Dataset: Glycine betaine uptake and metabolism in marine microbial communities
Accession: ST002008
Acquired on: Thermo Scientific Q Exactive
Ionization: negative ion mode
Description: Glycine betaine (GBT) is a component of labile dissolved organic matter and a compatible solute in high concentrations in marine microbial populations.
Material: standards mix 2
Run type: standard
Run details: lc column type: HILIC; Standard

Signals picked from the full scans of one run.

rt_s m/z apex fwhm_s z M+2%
757 189.0777 1.6e5 7 - -
757 123.9011 1.2e5 21 - -
757 141.0006 8.8e4 6 - -
758 60.8695 6.1e5 4 - -
758 61.0264 2.4e5 10 - -
758 227.9981 2.3e5 74 - -
758 238.9485 1.5e5 9 - -
758 179.0558 1.4e5 19 - -
760 65.0134 4.9e5 7 - -
760 110.0349 2.5e5 8 - -
760 99.0189 1.9e5 14 - -
760 214.9334 1.2e5 7 - -
761 114.9349 2.1e5 7 - -
761 459.0460 1.0e5 7 - -
761 92.0495 9.1e4 7 - -
762 129.0548 1.8e5 7 - -
762 166.0537 1.4e5 37 - -
763 363.0914 1.7e5 13 - -
764 91.0209 3.5e5 37 - -
764 303.0356 2.1e5 7 - -
764 112.9982 1.7e5 15 - -
764 143.0705 1.4e5 5 - -
764 107.9331 1.1e5 13 - -
765 404.1051 2.8e5 13 - -
765 61.0359 2.7e5 41 - -
765 89.0233 1.9e5 66 - -
765 87.0188 8.1e4 8 - -
765 60.9737 1.8e5 17 - -
766 302.5339 6.3e5 12 - -
766 363.0792 1.6e5 16 - -
766 628.0488 1.4e5 7 - -
766 171.1385 1.4e5 22 - -
766 165.0775 1.2e5 7 - -
766 403.0710 1.1e5 7 - -
767 72.9919 1.6e5 29 - -
768 137.9396 4.7e5 81 - -
768 144.0559 1.7e5 10 - -
768 173.0826 1.3e5 16 - -
769 72.0079 1.4e5 14 - -
769 100.0393 1.3e5 22 - -
769 246.9302 1.1e5 7 - -
770 78.9579 2.0e5 20 - -
770 198.0781 1.9e5 19 - -
771 136.0507 5.8e5 7 - -
771 148.0508 5.1e5 7 - -
771 120.0557 4.5e5 9 - -
771 150.0665 3.6e5 7 - -
771 186.0781 3.2e5 10 - -
771 96.9685 3.1e5 14 - -
771 168.9901 2.8e5 11 - -
771 107.0240 2.6e5 4 - -
771 172.0622 2.1e5 9 - -
771 149.0460 2.1e5 15 - -
771 124.0507 2.1e5 20 - -
771 177.0776 1.9e5 20 - -
771 111.0189 1.7e5 14 - -
771 187.0621 1.3e5 7 - -
772 60.9784 2.6e5 13 - -
772 237.1246 9.2e4 8 - -
773 284.2678 1.0e5 9 - -
775 272.9244 1.5e5 9 - -
776 115.0026 2.1e5 5 - -
776 109.9409 1.7e5 79 - -
777 94.9795 6.7e5 36 - -
777 304.9206 1.2e5 11 - -
778 180.9575 3.9e5 26 - -
778 280.9059 1.9e5 22 - -
779 184.9375 2.2e5 23 - -
779 246.9301 2.1e5 16 - -
779 96.0079 1.3e5 21 - -
779 74.0235 1.3e5 18 - -
779 199.1698 1.2e5 18 - -
780 253.9024 1.8e5 9 - -
780 256.9111 1.4e5 9 - -
780 171.1384 1.6e5 16 - -
780 162.9592 9.0e4 9 - -
781 121.0509 6.8e5 4 - -
781 131.0354 6.6e5 5 - -
781 148.0508 6.5e5 4 - -
781 171.0669 6.3e5 4 - -
781 118.0400 6.2e5 4 - -
781 120.0557 5.6e5 4 - -
781 163.0618 4.9e5 6 - -
781 157.0512 4.9e5 5 - -
781 105.0447 4.4e5 8 - -
781 159.0668 4.1e5 8 - -
781 133.0510 3.9e5 5 - -
781 175.0620 3.2e5 4 - -
781 147.0667 3.1e5 3 - -
781 121.0397 2.0e5 20 - -
781 216.0889 1.6e5 5 - -
782 291.1089 4.9e5 9 - -
782 238.9486 2.4e5 27 - -
782 338.8962 9.3e4 6 - -
783 61.0170 6.8e5 9 - -
783 60.9672 5.0e5 9 - -
783 132.9834 4.9e5 40 - -
783 60.9570 2.9e5 32 - -
783 134.9810 1.8e5 23 - -
784 80.0106 1.8e5 39 - -
